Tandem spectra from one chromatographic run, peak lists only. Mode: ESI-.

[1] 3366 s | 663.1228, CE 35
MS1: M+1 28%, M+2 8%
peaks <- data.frame(mz = c(619.2015, 577.2130),
  intensity = c(100, 34))

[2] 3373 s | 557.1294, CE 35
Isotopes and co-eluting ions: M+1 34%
peaks <- data.frame(mz = c(539.1797, 513.1927, 471.3015),
  intensity = c(5, 100, 3))

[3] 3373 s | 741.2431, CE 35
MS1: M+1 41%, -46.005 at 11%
peaks <- data.frame(mz = c(723.2706, 705.3311, 697.2315, 681.2693, 661.4292, 637.3638, 567.2678, 565.1282, 371.3528, 357.4368, 309.0538, 307.0670, 275.2329),
  intensity = c(31, 5, 6, 100, 5, 4, 3, 27, 4, 3, 11, 4, 8))

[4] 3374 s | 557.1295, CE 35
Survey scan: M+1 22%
peaks <- data.frame(mz = c(513.2546),
  intensity = c(100))

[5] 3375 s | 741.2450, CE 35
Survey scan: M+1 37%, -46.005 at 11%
peaks <- data.frame(mz = c(723.2762, 705.6764, 705.0178, 697.3928, 681.3275, 663.3069, 655.0142, 567.4691, 565.2366, 371.2633, 357.3907, 309.1193, 307.2004, 275.0383),
  intensity = c(33, 6, 5, 7, 100, 5, 5, 7, 43, 9, 5, 8, 6, 13))

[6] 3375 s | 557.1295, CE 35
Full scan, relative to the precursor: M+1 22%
peaks <- data.frame(mz = c(514.2404, 512.9678, 472.3292),
  intensity = c(100, 8, 3))

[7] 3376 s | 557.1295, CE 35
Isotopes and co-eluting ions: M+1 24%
peaks <- data.frame(mz = c(513.2617, 471.2745, 349.2099),
  intensity = c(100, 4, 3))

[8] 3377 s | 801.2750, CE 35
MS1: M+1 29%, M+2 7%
peaks <- data.frame(mz = c(783.3753, 782.3205, 767.3013, 757.4893, 739.2833, 671.3880, 601.5268, 543.2602, 509.1895, 508.2447, 491.2473, 457.1099, 379.2361, 327.2553),
  intensity = c(100, 21, 6, 13, 10, 24, 6, 9, 19, 8, 10, 11, 12, 7))

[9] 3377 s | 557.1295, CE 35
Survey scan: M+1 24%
peaks <- data.frame(mz = c(514.2861, 513.2568),
  intensity = c(100, 21))

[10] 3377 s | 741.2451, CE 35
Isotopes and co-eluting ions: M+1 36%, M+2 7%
peaks <- data.frame(mz = c(723.3214, 705.1994, 697.0498, 693.3387, 681.2892, 661.4739, 567.3690, 566.6087, 565.2313, 563.1306, 545.2917, 465.4359, 309.1653, 275.1431),
  intensity = c(80, 19, 20, 13, 100, 9, 14, 13, 91, 12, 22, 13, 26, 8))

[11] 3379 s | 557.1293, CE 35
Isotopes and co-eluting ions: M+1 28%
peaks <- data.frame(mz = c(514.2884, 513.2927),
  intensity = c(100, 16))

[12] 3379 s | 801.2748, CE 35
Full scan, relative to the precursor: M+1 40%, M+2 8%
peaks <- data.frame(mz = c(783.2844, 782.3270, 767.3127, 757.3639, 739.4021, 671.4091, 670.7115, 601.2985, 543.2584, 509.2799, 508.4070, 491.3072, 379.2015, 327.0996),
  intensity = c(100, 19, 11, 15, 13, 28, 8, 8, 13, 26, 8, 20, 9, 13))

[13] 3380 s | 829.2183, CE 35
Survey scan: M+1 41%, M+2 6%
peaks <- data.frame(mz = c(811.3715, 785.8759, 785.2495, 780.8699, 766.4379, 748.2628, 743.4229, 725.6628, 711.5959, 689.2348, 633.8544, 543.4753, 335.2784),
  intensity = c(10, 3, 100, 4, 3, 4, 5, 5, 4, 3, 4, 3, 5))

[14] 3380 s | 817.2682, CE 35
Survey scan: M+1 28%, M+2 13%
peaks <- data.frame(mz = c(799.3546, 798.3373, 773.6846, 772.9871, 770.6420, 755.4393, 543.1472, 509.2824, 508.1809, 491.2490, 475.1921, 457.1796, 379.0614, 327.0940),
  intensity = c(100, 17, 4, 11, 6, 5, 5, 43, 13, 19, 5, 5, 7, 5))

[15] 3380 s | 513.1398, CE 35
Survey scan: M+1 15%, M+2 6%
peaks <- data.frame(mz = c(481.3279, 469.2764, 351.3403, 349.1800, 325.2006, 187.0692, 163.0943),
  intensity = c(3, 47, 5, 100, 7, 4, 45))

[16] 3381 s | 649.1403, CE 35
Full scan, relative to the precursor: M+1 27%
peaks <- data.frame(mz = c(631.3065, 626.7548, 605.3445, 563.0587, 561.5718, 501.4811),
  intensity = c(6, 3, 100, 5, 3, 4))

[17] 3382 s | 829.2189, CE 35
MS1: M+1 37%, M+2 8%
peaks <- data.frame(mz = c(811.4106, 799.4045, 785.2867, 783.3175, 768.4553, 742.3712, 738.6335, 731.8079, 711.0846, 648.5407, 607.6371, 587.7213, 497.9398, 327.3849),
  intensity = c(18, 6, 100, 6, 4, 6, 4, 5, 3, 3, 5, 7, 4, 5))

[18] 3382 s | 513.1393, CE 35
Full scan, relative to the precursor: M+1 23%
peaks <- data.frame(mz = c(495.3156, 471.2796, 469.2137, 351.2773, 349.1642, 325.1404, 289.1658, 163.0359),
  intensity = c(5, 6, 42, 11, 100, 9, 4, 50))

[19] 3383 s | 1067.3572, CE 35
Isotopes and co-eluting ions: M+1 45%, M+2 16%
peaks <- data.frame(mz = c(1049.4675, 1037.4824, 887.2795, 709.3085, 679.3609, 647.2141, 535.3140),
  intensity = c(29, 100, 6, 20, 19, 4, 4))

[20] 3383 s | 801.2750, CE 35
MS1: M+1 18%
peaks <- data.frame(mz = c(783.3171, 782.2820, 767.2313, 757.3313, 749.5181, 739.3307, 671.3605, 543.2129, 525.1691, 509.2961, 492.4891, 491.3312, 439.2192, 379.2692),
  intensity = c(100, 13, 12, 10, 7, 14, 34, 10, 11, 33, 7, 8, 6, 18))

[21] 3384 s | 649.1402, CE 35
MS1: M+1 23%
peaks <- data.frame(mz = c(605.2827, 563.2925, 501.3134),
  intensity = c(100, 3, 11))

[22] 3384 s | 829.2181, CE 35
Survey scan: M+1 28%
peaks <- data.frame(mz = c(811.2206, 799.4179, 785.2899, 784.1027, 772.0622, 768.9736, 766.7195, 748.0405, 731.4506, 667.3774, 646.3797, 547.3464, 545.6769, 353.2263),
  intensity = c(12, 11, 100, 14, 5, 5, 4, 10, 6, 5, 7, 6, 5, 5))

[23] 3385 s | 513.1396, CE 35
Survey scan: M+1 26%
peaks <- data.frame(mz = c(495.2540, 469.3206, 367.0829, 351.3493, 349.2188, 325.3572, 163.0820),
  intensity = c(3, 39, 5, 6, 100, 7, 46))

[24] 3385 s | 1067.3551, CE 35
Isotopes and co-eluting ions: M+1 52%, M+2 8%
peaks <- data.frame(mz = c(1049.2812, 1037.4075, 887.3292, 709.2591, 691.2545, 679.3054, 647.3907, 535.5480),
  intensity = c(24, 100, 3, 19, 5, 14, 3, 5))

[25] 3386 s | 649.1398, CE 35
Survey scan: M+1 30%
peaks <- data.frame(mz = c(633.5298, 631.6847, 630.7670, 626.4146, 616.1028, 613.2499, 605.2713, 602.8400, 593.9719, 562.9443, 546.2736, 501.2854, 405.3365, 313.1524),
  intensity = c(4, 4, 7, 6, 9, 4, 100, 10, 4, 4, 8, 6, 6, 5))

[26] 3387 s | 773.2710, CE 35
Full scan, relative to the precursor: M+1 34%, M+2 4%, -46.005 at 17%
peaks <- data.frame(mz = c(755.2370, 741.3217, 737.1414, 729.2652, 723.1987, 711.3421, 705.1889, 697.2786, 681.2390, 597.2314, 589.2394, 431.1152, 309.0544, 291.0836),
  intensity = c(21, 80, 16, 16, 38, 16, 10, 7, 18, 13, 10, 12, 100, 12))

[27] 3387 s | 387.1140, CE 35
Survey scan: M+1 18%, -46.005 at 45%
peaks <- data.frame(mz = c(341.1417),
  intensity = c(100))

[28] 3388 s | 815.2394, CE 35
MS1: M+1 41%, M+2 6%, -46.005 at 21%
peaks <- data.frame(mz = c(797.3953, 796.2870, 771.2961, 769.2591, 754.5662, 727.4074, 722.4916, 639.4696, 637.3624, 617.0048, 563.3188, 556.2215, 545.3687, 538.9399),
  intensity = c(100, 15, 60, 20, 16, 19, 13, 11, 16, 10, 11, 12, 29, 14))

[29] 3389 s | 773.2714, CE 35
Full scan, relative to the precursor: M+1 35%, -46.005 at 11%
peaks <- data.frame(mz = c(755.3066, 741.1007, 737.4553, 729.5460, 723.3338, 697.2227, 681.1264, 679.2894, 677.2966, 597.2525, 497.2861, 431.1393, 309.1054, 275.1747),
  intensity = c(25, 100, 8, 8, 24, 9, 23, 7, 7, 7, 6, 7, 98, 7))

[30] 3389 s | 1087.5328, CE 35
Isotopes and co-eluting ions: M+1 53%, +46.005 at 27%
peaks <- data.frame(mz = c(925.6302, 745.5967, 731.5001, 569.5494, 551.4877, 549.5524, 523.5211, 455.4728),
  intensity = c(100, 4, 6, 4, 5, 10, 7, 4))

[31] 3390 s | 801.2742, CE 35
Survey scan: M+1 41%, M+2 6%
peaks <- data.frame(mz = c(784.3847, 783.3182, 767.3100, 749.3350, 671.2466, 543.2234, 510.3694, 509.2542, 508.4050, 491.1721, 475.2642, 457.2134, 379.1710, 257.1160),
  intensity = c(14, 44, 18, 15, 11, 19, 14, 100, 9, 42, 10, 12, 35, 9))

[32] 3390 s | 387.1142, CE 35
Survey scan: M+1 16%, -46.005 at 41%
peaks <- data.frame(mz = c(369.2962, 341.2280),
  intensity = c(4, 100))

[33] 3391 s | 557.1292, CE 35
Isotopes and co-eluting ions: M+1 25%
peaks <- data.frame(mz = c(515.2049, 514.2753, 513.2662, 473.3295),
  intensity = c(100, 13, 12, 5))

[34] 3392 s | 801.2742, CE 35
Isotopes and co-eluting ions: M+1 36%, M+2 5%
peaks <- data.frame(mz = c(784.3073, 783.3224, 767.3625, 749.3049, 671.3132, 543.1636, 510.2408, 509.2622, 491.2409, 475.3444, 457.2301, 379.3481, 378.7454, 291.2417),
  intensity = c(16, 44, 18, 17, 11, 22, 14, 100, 34, 9, 11, 24, 8, 8))

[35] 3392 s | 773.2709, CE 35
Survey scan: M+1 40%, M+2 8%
peaks <- data.frame(mz = c(755.3346, 741.1530, 737.3163, 729.1502, 723.2648, 711.3689, 705.4499, 681.2943, 597.2627, 497.2991, 431.2551, 309.0266, 275.1063, 257.0692),
  intensity = c(19, 99, 6, 11, 25, 11, 7, 18, 10, 6, 18, 100, 9, 10))

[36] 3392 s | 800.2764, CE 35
peaks <- data.frame(mz = c(782.3559, 781.2980, 766.2946, 755.4238, 748.3371, 670.3359, 542.2982, 508.2247, 507.1757, 490.1786, 474.2442, 456.2695, 378.1775, 326.1775),
  intensity = c(43, 18, 19, 19, 23, 9, 17, 100, 12, 44, 13, 13, 31, 8))

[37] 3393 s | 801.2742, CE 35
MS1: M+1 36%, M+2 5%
peaks <- data.frame(mz = c(785.3090, 784.3239, 768.3328, 750.3373, 672.2937, 544.2420, 543.2095, 511.2145, 510.2478, 509.2225, 492.2656, 491.2211, 380.2274, 379.1736),
  intensity = c(30, 74, 24, 21, 15, 21, 23, 31, 90, 100, 28, 30, 20, 43))

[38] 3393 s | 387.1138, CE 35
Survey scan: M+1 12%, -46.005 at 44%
peaks <- data.frame(mz = c(341.2065),
  intensity = c(100))

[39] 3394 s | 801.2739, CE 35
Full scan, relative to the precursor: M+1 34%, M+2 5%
peaks <- data.frame(mz = c(784.3408, 783.3170, 768.3935, 767.2350, 749.3500, 671.2733, 543.2660, 510.1942, 509.2229, 508.5053, 492.2935, 491.1631, 379.1495, 291.1906),
  intensity = c(19, 40, 10, 17, 15, 11, 17, 21, 100, 12, 10, 31, 36, 11))

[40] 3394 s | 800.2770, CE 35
peaks <- data.frame(mz = c(782.3937, 781.3535, 766.4676, 748.3441, 670.4008, 542.3072, 508.2716, 507.3495, 490.3342, 489.5233, 474.2032, 456.1777, 379.1810, 378.1594),
  intensity = c(47, 10, 26, 18, 13, 20, 100, 24, 34, 7, 8, 13, 7, 41))

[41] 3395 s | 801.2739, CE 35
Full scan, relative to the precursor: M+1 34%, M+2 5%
peaks <- data.frame(mz = c(785.2881, 784.3156, 768.3940, 750.3409, 672.3564, 544.2174, 543.2530, 511.3415, 510.2807, 509.3079, 492.2643, 491.1691, 380.1884, 379.2399),
  intensity = c(33, 69, 24, 26, 18, 19, 14, 27, 89, 100, 39, 36, 20, 45))

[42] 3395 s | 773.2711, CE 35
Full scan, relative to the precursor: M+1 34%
peaks <- data.frame(mz = c(756.4531, 755.7879, 742.4457, 741.7657, 738.5013, 730.3129, 724.2863, 706.0867, 682.3591, 674.3251, 541.4120, 432.2712, 310.1380, 309.2258),
  intensity = c(18, 16, 100, 12, 10, 18, 20, 7, 21, 10, 7, 10, 30, 50))

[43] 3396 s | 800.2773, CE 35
peaks <- data.frame(mz = c(782.4600, 781.6994, 766.4678, 748.3339, 670.4221, 542.2230, 508.2157, 507.1685, 490.2004, 489.3176, 474.1694, 456.2224, 379.2026, 378.2541),
  intensity = c(46, 8, 20, 16, 7, 16, 100, 11, 39, 7, 8, 12, 8, 37))

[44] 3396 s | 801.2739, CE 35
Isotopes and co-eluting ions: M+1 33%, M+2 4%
peaks <- data.frame(mz = c(785.3746, 784.2642, 768.3713, 750.3123, 544.2104, 543.2423, 511.1977, 510.2268, 509.2493, 493.3232, 492.1938, 491.1917, 380.2036, 379.2189),
  intensity = c(33, 79, 28, 25, 26, 24, 29, 90, 100, 15, 37, 31, 23, 43))

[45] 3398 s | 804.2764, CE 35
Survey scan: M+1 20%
peaks <- data.frame(mz = c(786.4462, 785.2896, 751.2845, 545.2188, 512.2520, 511.2275, 510.2477, 509.2122, 493.2134, 492.2347, 491.1821, 381.2428, 380.1807, 379.1912),
  intensity = c(42, 67, 23, 26, 24, 100, 55, 64, 25, 31, 34, 27, 22, 28))

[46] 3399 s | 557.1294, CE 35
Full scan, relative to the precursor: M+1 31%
peaks <- data.frame(mz = c(513.1987, 471.3200),
  intensity = c(100, 4))

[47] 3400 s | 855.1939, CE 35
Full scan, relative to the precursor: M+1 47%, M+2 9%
peaks <- data.frame(mz = c(837.2317, 836.1779, 821.4063, 779.1845, 725.0901, 724.1866, 579.1695, 563.2617, 562.3682, 545.2537, 544.2791, 458.9110, 433.2356, 345.0286),
  intensity = c(55, 24, 10, 24, 18, 13, 13, 100, 30, 35, 20, 10, 13, 11))

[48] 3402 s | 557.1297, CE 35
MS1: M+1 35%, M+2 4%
peaks <- data.frame(mz = c(513.2015, 471.2866),
  intensity = c(100, 5))

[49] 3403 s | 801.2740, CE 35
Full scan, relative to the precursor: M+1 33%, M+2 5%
peaks <- data.frame(mz = c(783.4140, 782.5100, 767.4571, 749.3747, 671.3268, 543.2921, 525.2599, 509.2223, 508.2258, 491.1720, 490.4496, 457.2669, 379.2272, 378.0924),
  intensity = c(45, 17, 17, 16, 12, 26, 9, 100, 25, 35, 14, 9, 34, 9))

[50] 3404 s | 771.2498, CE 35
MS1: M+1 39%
peaks <- data.frame(mz = c(563.3097, 545.2170, 501.3305, 269.1263),
  intensity = c(4, 100, 6, 34))

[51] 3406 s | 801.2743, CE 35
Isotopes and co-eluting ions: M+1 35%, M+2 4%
peaks <- data.frame(mz = c(783.3262, 782.6996, 767.2951, 749.4130, 671.3658, 543.3057, 509.2882, 508.1730, 491.2645, 475.2306, 457.3184, 413.2296, 379.2474, 327.1403),
  intensity = c(52, 16, 13, 15, 13, 19, 100, 15, 38, 9, 9, 8, 32, 15))

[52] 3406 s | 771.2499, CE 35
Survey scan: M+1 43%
peaks <- data.frame(mz = c(753.3920, 563.3063, 545.2603, 501.2859, 269.0822),
  intensity = c(3, 4, 100, 6, 36))

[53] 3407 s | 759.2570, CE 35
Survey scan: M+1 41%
peaks <- data.frame(mz = c(741.2218, 723.2418, 715.3704, 711.3604, 697.2769, 583.2055, 483.3093, 451.3229, 407.3247, 309.0866, 307.0975, 275.2538),
  intensity = c(100, 49, 9, 9, 4, 87, 7, 14, 4, 6, 9, 5))

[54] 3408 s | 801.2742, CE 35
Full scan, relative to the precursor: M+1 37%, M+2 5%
peaks <- data.frame(mz = c(783.4230, 782.3096, 767.3704, 749.4357, 671.3777, 543.2818, 509.2211, 508.2427, 491.2912, 490.3447, 457.2988, 421.1430, 379.1912, 291.2420),
  intensity = c(60, 17, 17, 18, 12, 18, 100, 33, 47, 11, 10, 8, 32, 9))

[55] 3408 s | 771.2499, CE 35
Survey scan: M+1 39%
peaks <- data.frame(mz = c(563.2604, 545.2189, 501.2793, 269.0574),
  intensity = c(4, 100, 5, 35))

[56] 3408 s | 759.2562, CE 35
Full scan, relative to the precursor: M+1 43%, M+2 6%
peaks <- data.frame(mz = c(741.3128, 723.2667, 722.6420, 715.1730, 711.3029, 697.1335, 583.3123, 582.6133, 483.3837, 451.3119, 407.2884, 309.1166, 306.9672, 275.1056),
  intensity = c(100, 41, 5, 6, 9, 4, 81, 7, 5, 10, 6, 11, 5, 10))

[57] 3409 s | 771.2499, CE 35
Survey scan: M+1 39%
peaks <- data.frame(mz = c(563.2697, 546.3002, 545.1957, 501.2910, 270.0883, 269.0862),
  intensity = c(5, 55, 100, 7, 13, 42))

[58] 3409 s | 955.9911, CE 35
peaks <- data.frame(mz = c(835.5769, 794.5123, 793.5438, 731.5402, 613.5277, 569.4848, 523.4835),
  intensity = c(4, 12, 100, 5, 10, 4, 12))

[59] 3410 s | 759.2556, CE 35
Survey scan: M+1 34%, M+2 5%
peaks <- data.frame(mz = c(741.2508, 740.5577, 723.2819, 715.2149, 711.1846, 629.6677, 583.2750, 582.5993, 451.2465, 407.3326, 389.2349, 309.2479, 307.2090, 275.2058),
  intensity = c(100, 10, 41, 6, 6, 5, 75, 9, 17, 7, 3, 14, 11, 6))

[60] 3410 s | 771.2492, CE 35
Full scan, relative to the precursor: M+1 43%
peaks <- data.frame(mz = c(754.3891, 564.2849, 563.2390, 546.2839, 545.2825, 502.4092, 501.4100, 270.1575, 269.0828),
  intensity = c(5, 3, 4, 98, 100, 5, 6, 21, 51))

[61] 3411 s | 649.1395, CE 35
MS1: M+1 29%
peaks <- data.frame(mz = c(631.0983, 630.4080, 617.4598, 605.2839, 602.5787, 601.9265, 588.2559),
  intensity = c(5, 7, 3, 100, 3, 3, 3))

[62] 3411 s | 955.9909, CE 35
peaks <- data.frame(mz = c(835.6802, 794.5882, 793.5220, 731.5794, 613.6310, 569.5823, 523.5622),
  intensity = c(3, 10, 100, 5, 9, 4, 9))

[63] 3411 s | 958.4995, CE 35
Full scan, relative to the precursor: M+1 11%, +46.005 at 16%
peaks <- data.frame(mz = c(837.9113, 796.5430, 795.5552, 794.5144, 793.3998, 734.5067, 733.6584, 615.5983, 614.5132, 571.5204, 570.5970, 525.6320, 524.6185),
  intensity = c(3, 54, 100, 28, 5, 3, 6, 5, 4, 4, 3, 6, 5))

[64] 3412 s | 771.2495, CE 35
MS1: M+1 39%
peaks <- data.frame(mz = c(564.2184, 563.3262, 546.3245, 545.2281, 502.2543, 501.3006, 270.1188, 269.0541),
  intensity = c(3, 5, 73, 100, 4, 8, 13, 51))

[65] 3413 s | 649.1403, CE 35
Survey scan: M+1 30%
peaks <- data.frame(mz = c(631.4283, 613.0821, 605.3831, 603.3403, 519.4316),
  intensity = c(6, 3, 100, 9, 5))

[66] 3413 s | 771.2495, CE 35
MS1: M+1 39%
peaks <- data.frame(mz = c(755.3667, 754.2114, 741.1109, 737.1042, 729.3764, 725.1768, 723.3209, 547.3076, 546.2244, 545.2631, 309.1666, 271.1139, 270.1233, 269.1572),
  intensity = c(24, 5, 23, 6, 6, 7, 10, 41, 100, 54, 30, 6, 26, 39))

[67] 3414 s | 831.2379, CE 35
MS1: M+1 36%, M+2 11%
peaks <- data.frame(mz = c(813.5512, 812.8298, 799.3417, 787.3751, 786.6296, 701.2496, 669.4621, 509.2005, 508.3093, 491.3264, 490.2810, 475.2966, 457.3566, 379.1954),
  intensity = c(42, 16, 28, 100, 10, 9, 6, 66, 18, 18, 9, 10, 7, 21))

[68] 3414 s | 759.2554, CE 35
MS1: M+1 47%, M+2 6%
peaks <- data.frame(mz = c(742.3448, 741.6177, 724.2589, 722.9468, 716.4929, 680.2883, 584.2084, 583.1986, 563.3065, 451.1227, 406.9022, 310.2174, 309.1033, 307.1600),
  intensity = c(100, 16, 37, 4, 9, 4, 53, 17, 5, 5, 5, 5, 8, 6))

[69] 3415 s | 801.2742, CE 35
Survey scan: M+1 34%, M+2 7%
peaks <- data.frame(mz = c(784.3228, 783.3176, 767.3493, 749.2511, 671.2800, 543.2726, 510.2614, 509.2350, 491.2415, 475.2662, 457.2722, 447.2403, 421.1178, 379.2393),
  intensity = c(48, 100, 12, 13, 15, 23, 15, 84, 36, 9, 10, 10, 11, 15))

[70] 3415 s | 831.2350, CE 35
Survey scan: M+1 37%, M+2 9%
peaks <- data.frame(mz = c(813.3737, 812.4079, 799.2876, 798.4247, 797.4407, 787.3530, 786.0191, 721.3375, 701.3863, 669.1119, 509.2619, 508.3636, 491.2983, 379.2515),
  intensity = c(23, 7, 15, 7, 6, 100, 6, 4, 6, 6, 35, 17, 17, 11))

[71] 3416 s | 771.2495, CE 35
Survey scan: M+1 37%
peaks <- data.frame(mz = c(755.4044, 754.6465, 741.2076, 737.2125, 729.1524, 723.1353, 597.3101, 565.3023, 547.2409, 546.2598, 545.2516, 309.2492, 270.0829, 269.1377),
  intensity = c(23, 9, 49, 22, 10, 13, 25, 9, 51, 100, 64, 55, 27, 33))

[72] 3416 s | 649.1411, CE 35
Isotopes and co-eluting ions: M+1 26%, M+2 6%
peaks <- data.frame(mz = c(633.3444, 630.2443, 621.2958, 615.7672, 606.1024, 605.2612, 602.8451, 595.2155, 589.3036, 462.2578, 313.1362),
  intensity = c(4, 12, 3, 4, 5, 100, 14, 5, 3, 3, 3))

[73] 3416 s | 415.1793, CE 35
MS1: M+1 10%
peaks <- data.frame(mz = c(397.1937, 369.0617, 309.1806, 291.2722, 269.2010, 261.2947, 259.2945, 257.2451, 251.1964, 221.2054, 219.2069, 217.1602, 136.9593, 135.9443),
  intensity = c(42, 20, 49, 100, 33, 62, 24, 69, 32, 58, 63, 51, 70, 44))

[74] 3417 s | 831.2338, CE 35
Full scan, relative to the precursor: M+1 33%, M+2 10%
peaks <- data.frame(mz = c(813.2838, 812.1959, 799.4245, 787.3333, 786.2418, 754.9597, 509.2612, 508.5442, 491.2598, 490.2490, 379.1572),
  intensity = c(21, 5, 7, 100, 4, 3, 27, 4, 5, 4, 8))

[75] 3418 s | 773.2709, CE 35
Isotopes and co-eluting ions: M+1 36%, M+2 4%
peaks <- data.frame(mz = c(755.3748, 741.2420, 740.5443, 737.3632, 729.0842, 723.2769, 711.2385, 597.2834, 547.3125, 546.3141, 545.4413, 309.1825, 270.0404, 269.1290),
  intensity = c(59, 67, 15, 51, 24, 18, 14, 45, 49, 100, 61, 62, 27, 48))

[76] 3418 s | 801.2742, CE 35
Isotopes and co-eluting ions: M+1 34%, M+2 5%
peaks <- data.frame(mz = c(784.4134, 783.2790, 767.3384, 739.3615, 671.3248, 543.2310, 510.2975, 509.1982, 492.1473, 491.1920, 475.3042, 457.3032, 421.2283, 379.1221),
  intensity = c(44, 100, 14, 8, 20, 23, 13, 79, 7, 31, 8, 10, 9, 18))

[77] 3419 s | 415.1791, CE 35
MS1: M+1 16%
peaks <- data.frame(mz = c(397.1377, 309.1213, 291.2752, 269.0861, 261.1944, 259.1399, 257.2704, 251.1791, 221.2711, 219.1550, 217.1699, 149.0418, 136.9372, 135.9437),
  intensity = c(53, 56, 100, 43, 78, 37, 60, 41, 51, 70, 33, 20, 74, 48))

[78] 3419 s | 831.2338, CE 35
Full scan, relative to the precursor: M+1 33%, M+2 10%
peaks <- data.frame(mz = c(814.3923, 813.2576, 800.2813, 799.3001, 788.3544, 787.3104, 781.4547, 701.3909, 509.2125, 491.2526, 379.1848),
  intensity = c(11, 16, 4, 8, 31, 100, 3, 4, 24, 7, 4))

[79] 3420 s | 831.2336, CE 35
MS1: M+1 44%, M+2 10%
peaks <- data.frame(mz = c(813.3001, 799.2597, 788.3557, 787.3355, 509.1089, 379.0705),
  intensity = c(8, 3, 16, 100, 10, 5))

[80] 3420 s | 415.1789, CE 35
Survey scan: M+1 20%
peaks <- data.frame(mz = c(397.2039, 309.2089, 291.1513, 269.0644, 261.1645, 257.1248, 251.1410, 221.1775, 219.1748, 217.2164, 209.0938, 149.0027, 136.8673, 135.8985),
  intensity = c(56, 54, 100, 24, 80, 66, 39, 50, 43, 50, 18, 22, 66, 32))

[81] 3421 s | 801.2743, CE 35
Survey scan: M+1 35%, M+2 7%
peaks <- data.frame(mz = c(784.3395, 783.3124, 767.3736, 671.2855, 543.3263, 510.3165, 509.2495, 508.5842, 491.1751, 475.2866, 457.1488, 447.2347, 379.2023, 257.0878),
  intensity = c(49, 100, 12, 16, 24, 28, 76, 12, 37, 16, 11, 9, 19, 13))

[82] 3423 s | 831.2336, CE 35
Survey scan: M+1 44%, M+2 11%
peaks <- data.frame(mz = c(813.9979, 813.1530, 799.4410, 798.7122, 788.3327, 787.3395, 509.2620, 491.1738, 379.3009),
  intensity = c(7, 8, 7, 5, 38, 100, 15, 7, 3))

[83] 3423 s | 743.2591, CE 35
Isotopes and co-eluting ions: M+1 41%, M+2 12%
peaks <- data.frame(mz = c(725.2711, 707.3063, 699.4952, 698.8316, 695.4471, 665.3250, 643.2495, 567.2358, 309.1112),
  intensity = c(100, 55, 9, 4, 7, 12, 7, 25, 5))

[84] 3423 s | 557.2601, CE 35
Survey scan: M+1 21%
peaks <- data.frame(mz = c(547.8509, 539.4511, 521.5529, 513.1381, 511.1580, 497.2252, 485.4484, 477.2963, 467.3616, 421.0511, 393.3275, 381.2352, 379.0654, 213.1117),
  intensity = c(7, 82, 15, 100, 15, 39, 9, 12, 9, 19, 10, 12, 13, 8))

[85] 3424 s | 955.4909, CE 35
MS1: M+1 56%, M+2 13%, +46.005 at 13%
peaks <- data.frame(mz = c(835.6133, 793.5184, 731.5318, 613.4948, 569.5170, 523.5629),
  intensity = c(4, 100, 6, 7, 3, 9))

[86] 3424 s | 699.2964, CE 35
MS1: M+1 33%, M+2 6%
peaks <- data.frame(mz = c(681.3163, 655.3361, 569.3121, 568.3147, 535.3604, 513.5104, 512.4264, 511.3367, 465.3898, 459.4066, 423.3890, 421.3620, 275.1464, 257.0308),
  intensity = c(26, 11, 100, 8, 46, 11, 26, 11, 12, 11, 21, 10, 24, 16))

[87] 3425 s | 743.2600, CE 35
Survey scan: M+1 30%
peaks <- data.frame(mz = c(725.2906, 707.2861, 699.3461, 695.3557, 689.3271, 665.3624, 643.3138, 625.3328, 567.2479),
  intensity = c(100, 42, 6, 6, 4, 12, 4, 5, 16))

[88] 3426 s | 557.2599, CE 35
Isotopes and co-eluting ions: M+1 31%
peaks <- data.frame(mz = c(539.3719, 529.3218, 514.3232, 513.0644, 511.3586, 497.4370, 495.4239, 451.0662, 439.1966, 435.2916, 415.2519, 381.2760, 353.3109, 283.1053),
  intensity = c(100, 13, 16, 46, 23, 76, 21, 13, 35, 48, 19, 17, 16, 15))

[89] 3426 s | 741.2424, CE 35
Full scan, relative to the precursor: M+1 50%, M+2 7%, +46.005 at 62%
peaks <- data.frame(mz = c(723.1946, 711.3436, 705.3235, 697.4134, 681.2669, 661.5235, 623.2590, 611.6418, 567.3035, 565.2327, 544.9876, 373.2398, 309.1591, 275.1486),
  intensity = c(100, 13, 29, 34, 9, 9, 8, 8, 91, 49, 6, 7, 16, 9))

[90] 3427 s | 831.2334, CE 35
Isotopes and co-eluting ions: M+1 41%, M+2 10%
peaks <- data.frame(mz = c(815.3440, 814.4182, 800.4973, 789.3837, 788.3582, 787.3613, 772.9301, 703.3334, 669.2669, 655.3111, 525.1411, 509.3343, 491.2293, 379.2189),
  intensity = c(29, 23, 14, 88, 100, 11, 8, 10, 8, 8, 9, 10, 16, 10))

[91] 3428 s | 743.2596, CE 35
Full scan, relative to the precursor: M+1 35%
peaks <- data.frame(mz = c(725.2488, 724.6447, 707.2797, 699.4070, 695.3569, 689.3889, 665.2928, 663.4120, 643.4573, 567.3891),
  intensity = c(100, 6, 50, 8, 8, 4, 14, 4, 6, 19))

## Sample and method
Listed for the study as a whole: Petroselinum crispum, blank sample
Mass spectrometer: LTQ-FT (Thermo Fisher Scientific)
Sample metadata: cultivar: Paramount; organism: Petroselinum crispum; tissue: root
Data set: LC-MS analysis of parsley
Accession: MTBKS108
